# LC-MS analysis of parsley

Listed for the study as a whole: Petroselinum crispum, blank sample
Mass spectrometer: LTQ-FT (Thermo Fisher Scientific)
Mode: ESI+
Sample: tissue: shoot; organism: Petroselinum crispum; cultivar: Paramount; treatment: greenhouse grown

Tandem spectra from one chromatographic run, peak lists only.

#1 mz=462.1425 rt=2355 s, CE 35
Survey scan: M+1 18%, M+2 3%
211.0095 20, 213.0508 3, 283.0208 3, 300.0105 100, 416.1511 5, 417.3071 2, 444.1060 3

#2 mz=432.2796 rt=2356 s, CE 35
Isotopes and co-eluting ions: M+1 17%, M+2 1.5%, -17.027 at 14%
271.1041 2, 415.3576 19, 416.2473 100

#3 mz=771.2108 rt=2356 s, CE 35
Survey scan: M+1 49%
229.0333 3, 230.0087 3, 257.0379 2, 258.0993 6, 267.9982 3, 286.0807 11, 287.1621 2, 301.0761 100, 302.0866 54

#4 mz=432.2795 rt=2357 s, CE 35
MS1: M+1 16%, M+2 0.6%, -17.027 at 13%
415.3266 17, 416.1853 100

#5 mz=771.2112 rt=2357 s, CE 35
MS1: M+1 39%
229.0834 3, 230.1255 3, 257.0892 3, 258.0740 5, 268.1100 3, 286.0621 13, 301.0275 100, 302.0947 50

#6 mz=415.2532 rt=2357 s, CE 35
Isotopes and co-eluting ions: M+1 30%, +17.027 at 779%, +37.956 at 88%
133.0558 100, 177.0663 77, 220.9662 46, 239.2305 6, 265.0194 24, 283.1941 12, 309.0660 20, 327.1784 41, 371.2364 48, 397.2120 19

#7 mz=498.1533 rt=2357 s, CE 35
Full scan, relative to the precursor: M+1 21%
160.9601 12, 177.0351 16, 193.0077 38, 231.1246 12, 251.1003 16, 288.0358 21, 305.9972 100, 352.0361 93, 369.1112 16, 479.9917 28

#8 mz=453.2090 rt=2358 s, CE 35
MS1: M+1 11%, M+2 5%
229.0718 19, 291.1741 39, 311.2581 21, 331.2964 40, 332.2050 49, 382.1552 27, 409.2102 22, 417.1743 32, 434.2336 68, 435.1693 100

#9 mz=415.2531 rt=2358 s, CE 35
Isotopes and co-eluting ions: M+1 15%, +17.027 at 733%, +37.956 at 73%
133.0052 100, 177.0545 76, 221.0999 37, 265.1229 20, 283.1537 8, 309.0305 23, 327.1526 41, 353.2031 6, 371.3611 34, 397.1352 17

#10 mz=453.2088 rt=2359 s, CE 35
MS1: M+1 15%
289.0615 22, 289.9318 14, 291.1692 31, 313.2308 14, 332.2104 21, 404.3489 14, 409.1599 43, 435.1139 100, 435.7981 20, 444.9010 15

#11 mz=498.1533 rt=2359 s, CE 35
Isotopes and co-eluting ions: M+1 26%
161.0411 14, 177.0371 18, 193.0112 36, 230.9873 13, 251.1257 16, 288.0769 22, 306.0227 100, 352.0925 97, 369.0352 15, 479.9874 31

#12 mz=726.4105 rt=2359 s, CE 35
459.2692 2, 503.3043 2, 547.1874 100

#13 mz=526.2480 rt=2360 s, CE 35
333.0685 21, 338.9487 32, 364.1411 22, 387.1818 26, 468.3644 82, 482.3929 22, 489.8909 23, 508.1902 100, 509.3470 27, 517.4262 21

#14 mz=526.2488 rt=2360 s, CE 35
335.3546 27, 358.9809 23, 364.4492 24, 370.0989 50, 437.1861 22, 467.5580 21, 469.3911 25, 482.2729 100, 489.9088 62, 508.2949 94

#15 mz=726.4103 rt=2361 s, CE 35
459.1588 2, 503.2388 3, 547.2330 100

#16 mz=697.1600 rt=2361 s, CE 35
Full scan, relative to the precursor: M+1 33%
287.1082 100, 317.0616 5, 329.2163 3, 449.1223 18, 517.1370 12, 534.9720 87, 565.1568 8, 665.3053 13, 678.1705 6, 679.2421 5

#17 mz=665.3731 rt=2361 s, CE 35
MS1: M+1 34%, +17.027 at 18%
375.2984 29, 443.1472 68, 503.6725 37, 513.5710 29, 545.2734 46, 559.4680 34, 584.7386 34, 629.5276 28, 647.0090 95, 647.8040 100

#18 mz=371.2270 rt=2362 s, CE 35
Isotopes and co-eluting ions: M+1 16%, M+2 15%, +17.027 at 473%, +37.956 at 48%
132.9621 21, 147.0978 23, 191.2084 15, 200.9204 14, 203.0195 14, 251.0862 14, 278.9770 14, 297.1248 100, 343.3558 12, 353.1041 49

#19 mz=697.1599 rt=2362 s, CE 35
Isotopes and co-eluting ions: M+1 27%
287.0885 86, 317.2290 4, 449.0533 13, 517.3826 4, 535.0812 100, 565.0922 6, 660.9603 2, 665.3237 4, 678.0899 6, 679.1868 5

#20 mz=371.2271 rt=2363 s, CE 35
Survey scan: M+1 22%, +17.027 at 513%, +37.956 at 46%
132.9627 51, 176.9950 21, 209.2631 45, 253.0919 16, 282.1100 13, 283.2442 19, 295.1149 37, 297.0416 100, 311.3484 13, 353.1427 84

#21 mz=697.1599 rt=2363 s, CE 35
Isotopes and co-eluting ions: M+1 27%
287.1395 100, 288.1822 80, 450.1949 15, 535.3853 44, 536.1039 82, 566.0406 20, 665.1094 22, 666.0611 19, 679.3210 27, 680.2958 32

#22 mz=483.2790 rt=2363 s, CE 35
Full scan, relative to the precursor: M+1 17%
207.1287 3, 261.0642 7, 267.1942 4, 285.1924 4, 303.1402 16, 321.1209 44, 382.9109 4, 439.2136 4, 447.2492 31, 465.2995 100

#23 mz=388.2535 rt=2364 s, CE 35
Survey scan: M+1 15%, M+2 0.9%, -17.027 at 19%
298.2134 2, 371.4158 14, 372.2729 100

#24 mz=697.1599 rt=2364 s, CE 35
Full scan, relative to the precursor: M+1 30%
287.1158 77, 288.0604 75, 432.0438 15, 450.1508 17, 518.6678 15, 535.0146 34, 536.1204 100, 566.2214 24, 679.2540 21, 680.3295 27

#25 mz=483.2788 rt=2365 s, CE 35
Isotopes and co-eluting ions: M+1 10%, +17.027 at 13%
261.0276 16, 285.1541 5, 303.0959 13, 321.0292 41, 335.0689 5, 382.9294 11, 447.1898 29, 465.2491 100, 466.0669 3, 473.7416 4

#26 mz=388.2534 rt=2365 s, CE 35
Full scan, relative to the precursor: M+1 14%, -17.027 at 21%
371.3221 14, 372.2216 100

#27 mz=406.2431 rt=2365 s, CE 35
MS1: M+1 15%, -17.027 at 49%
216.1382 34, 257.8245 16, 299.2364 13, 346.4192 19, 349.3688 62, 362.4207 16, 368.8660 34, 379.0754 28, 388.2086 100, 392.1364 10

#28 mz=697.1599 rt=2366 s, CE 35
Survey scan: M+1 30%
287.0843 49, 289.1663 76, 522.4216 47, 536.3207 49, 537.2798 99, 637.2482 43, 650.8621 44, 655.2894 100, 680.7121 68, 681.5269 37

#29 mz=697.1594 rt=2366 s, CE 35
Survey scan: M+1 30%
286.9686 53, 288.0421 54, 360.4285 30, 522.5234 41, 535.0417 40, 537.1096 100, 556.6459 34, 567.3101 52, 663.2244 29, 686.8593 32

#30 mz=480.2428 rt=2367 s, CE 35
305.3553 27, 316.9783 26, 318.1437 79, 408.1900 17, 422.3163 13, 426.4227 25, 445.1805 23, 462.2164 100, 463.2825 33, 465.6599 20

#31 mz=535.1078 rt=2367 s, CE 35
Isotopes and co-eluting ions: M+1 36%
287.0208 100, 449.1394 11

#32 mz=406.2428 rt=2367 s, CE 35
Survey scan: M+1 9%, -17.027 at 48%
233.8608 11, 260.2995 16, 301.2923 18, 316.9494 12, 335.3818 14, 349.3236 69, 361.1797 11, 370.2184 14, 388.0665 100, 388.9177 11

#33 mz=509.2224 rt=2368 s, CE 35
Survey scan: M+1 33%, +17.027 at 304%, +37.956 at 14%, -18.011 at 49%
324.2590 5, 333.1235 100, 334.0591 5, 345.3783 7, 347.2863 47, 348.4141 5, 449.2399 5, 451.1841 67, 478.9282 6, 491.3077 85

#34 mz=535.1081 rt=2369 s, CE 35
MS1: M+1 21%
287.0630 100, 449.0491 10

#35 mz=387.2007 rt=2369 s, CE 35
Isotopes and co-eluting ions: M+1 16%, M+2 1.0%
371.1517 100

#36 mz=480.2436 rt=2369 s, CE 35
288.0616 37, 303.8529 46, 305.2369 48, 318.2639 56, 343.1511 26, 408.1092 29, 432.3865 24, 448.3628 27, 462.2116 100, 463.4080 26

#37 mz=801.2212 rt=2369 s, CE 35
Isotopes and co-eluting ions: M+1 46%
258.1927 2, 286.1482 9, 301.0754 100

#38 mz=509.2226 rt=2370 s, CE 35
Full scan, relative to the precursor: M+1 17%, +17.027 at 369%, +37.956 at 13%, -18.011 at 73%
315.2017 27, 329.3406 22, 333.2157 100, 347.2987 89, 351.2965 10, 352.9857 10, 451.2924 92, 461.2766 13, 465.3236 17, 491.2729 81

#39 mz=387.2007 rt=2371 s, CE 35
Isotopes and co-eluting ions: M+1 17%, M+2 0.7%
371.1558 100

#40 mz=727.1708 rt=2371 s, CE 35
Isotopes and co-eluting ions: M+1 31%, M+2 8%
317.1423 100, 359.1573 7, 461.1759 6, 479.1732 84, 529.0056 3, 547.1525 59, 548.3049 5, 565.0876 24, 655.1230 5, 708.7740 4

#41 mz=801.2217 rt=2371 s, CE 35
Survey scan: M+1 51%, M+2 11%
258.0074 2, 286.1979 9, 301.0628 100

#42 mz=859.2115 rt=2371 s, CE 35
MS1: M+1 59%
317.1038 57, 449.2872 3, 479.1674 30, 547.1723 4, 565.0929 73, 611.1233 9, 641.2517 8, 679.1736 4, 697.1769 92, 727.1746 100

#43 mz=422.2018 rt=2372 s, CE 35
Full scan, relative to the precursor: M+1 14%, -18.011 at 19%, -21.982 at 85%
156.0114 16, 174.0916 13, 201.8706 10, 243.1012 29, 363.2739 16, 364.1821 100, 379.3228 17, 386.2738 15, 404.2267 59, 406.3257 10

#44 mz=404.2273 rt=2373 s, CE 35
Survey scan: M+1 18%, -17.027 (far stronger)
137.9390 21, 156.1047 100, 318.0784 25, 323.1532 29, 326.2030 16, 360.1026 30, 376.1349 28, 382.3425 16, 386.1332 57, 387.0465 15

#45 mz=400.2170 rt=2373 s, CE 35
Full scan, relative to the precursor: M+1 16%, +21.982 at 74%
160.1421 29, 238.1880 66, 311.8804 42, 339.6873 27, 341.0850 36, 354.3549 43, 373.3759 30, 382.0157 100, 382.9609 89, 391.3269 48

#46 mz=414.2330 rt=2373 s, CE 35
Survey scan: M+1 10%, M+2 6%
215.2458 6, 235.1294 100, 252.1799 7, 368.2162 14, 371.3057 29, 395.1238 7, 396.3057 35, 397.2344 14, 399.3109 10, 405.8461 16

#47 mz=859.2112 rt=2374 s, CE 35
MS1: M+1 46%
317.1824 54, 449.0930 2, 479.2076 22, 521.0469 4, 565.0604 71, 611.1414 7, 641.1558 2, 697.1559 93, 727.0626 100, 773.1486 2

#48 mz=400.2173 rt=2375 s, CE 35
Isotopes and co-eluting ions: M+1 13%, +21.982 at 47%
238.2008 86, 316.0403 23, 346.0775 24, 365.1314 27, 369.1412 30, 381.4196 25, 382.3477 100, 383.2760 26, 385.3129 31, 390.8739 48

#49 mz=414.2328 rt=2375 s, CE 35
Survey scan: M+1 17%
235.1331 100, 256.9190 7, 317.1212 9, 340.8346 7, 368.2784 10, 371.3504 12, 386.2649 13, 396.0346 37, 397.3307 11, 400.1881 14

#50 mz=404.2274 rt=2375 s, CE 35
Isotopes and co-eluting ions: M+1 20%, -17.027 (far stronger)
156.0639 100, 215.2476 10, 338.1756 24, 339.0828 12, 367.7371 8, 368.8257 12, 376.1906 10, 385.3284 7, 386.1926 34, 387.1166 7

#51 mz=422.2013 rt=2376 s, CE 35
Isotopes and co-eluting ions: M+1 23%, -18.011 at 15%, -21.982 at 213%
173.8478 13, 181.1828 13, 242.9909 78, 258.2746 13, 260.0905 15, 363.2546 16, 364.2557 36, 379.1012 13, 390.0825 13, 403.9839 100

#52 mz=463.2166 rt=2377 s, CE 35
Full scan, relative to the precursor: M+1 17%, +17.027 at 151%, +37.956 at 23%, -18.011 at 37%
210.8977 5, 301.0134 100, 342.2758 2, 349.1488 6, 391.3978 2, 419.2615 8, 427.0466 2, 445.1408 12, 446.2321 3

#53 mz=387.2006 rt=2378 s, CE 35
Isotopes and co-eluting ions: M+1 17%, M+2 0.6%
208.9936 29, 227.0412 19, 231.1199 25, 267.0344 18, 269.0940 18, 361.2468 24, 368.1921 45, 371.3385 88, 372.2726 100, 375.4508 16

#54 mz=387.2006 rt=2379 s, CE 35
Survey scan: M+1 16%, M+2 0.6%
148.9922 10, 189.1521 11, 207.1696 15, 224.8821 14, 243.0734 17, 327.3282 7, 343.2909 26, 359.2044 20, 367.3774 8, 368.9697 100

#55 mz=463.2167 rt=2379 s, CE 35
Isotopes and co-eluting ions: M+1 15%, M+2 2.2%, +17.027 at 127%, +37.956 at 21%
169.0490 2, 282.9743 2, 301.0840 100, 316.2910 2, 349.3827 3, 419.3138 21, 424.9023 3, 445.2401 14

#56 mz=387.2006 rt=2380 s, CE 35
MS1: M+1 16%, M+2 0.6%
189.0594 29, 209.2046 12, 227.0067 14, 267.0845 15, 324.2505 18, 343.1974 16, 353.2241 24, 371.0465 100, 372.0457 14, 374.2425 19

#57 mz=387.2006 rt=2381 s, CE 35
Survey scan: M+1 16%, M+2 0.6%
163.0881 15, 207.0358 100, 224.8284 39, 309.0487 39, 329.2327 31, 343.1571 21, 351.2198 16, 359.1888 25, 368.3680 42, 369.2205 38

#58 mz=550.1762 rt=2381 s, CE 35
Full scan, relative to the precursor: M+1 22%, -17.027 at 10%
230.9102 17, 248.8016 11, 301.1219 67, 302.2474 19, 339.0590 18, 389.0181 23, 406.4792 11, 407.1276 20, 425.0182 17, 533.2095 100

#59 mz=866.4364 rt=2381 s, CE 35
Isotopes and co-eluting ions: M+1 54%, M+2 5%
300.8401 71, 519.0895 58, 544.9813 35, 578.6191 31, 704.2384 100, 719.3581 32, 734.2632 47, 794.2510 37, 830.2956 32, 848.6129 81

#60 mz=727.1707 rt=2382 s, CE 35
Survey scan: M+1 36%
300.9661 24, 317.1041 91, 318.1468 63, 478.9824 36, 480.1489 100, 548.2486 21, 549.2131 12, 564.9451 12, 566.1882 36, 709.3694 12
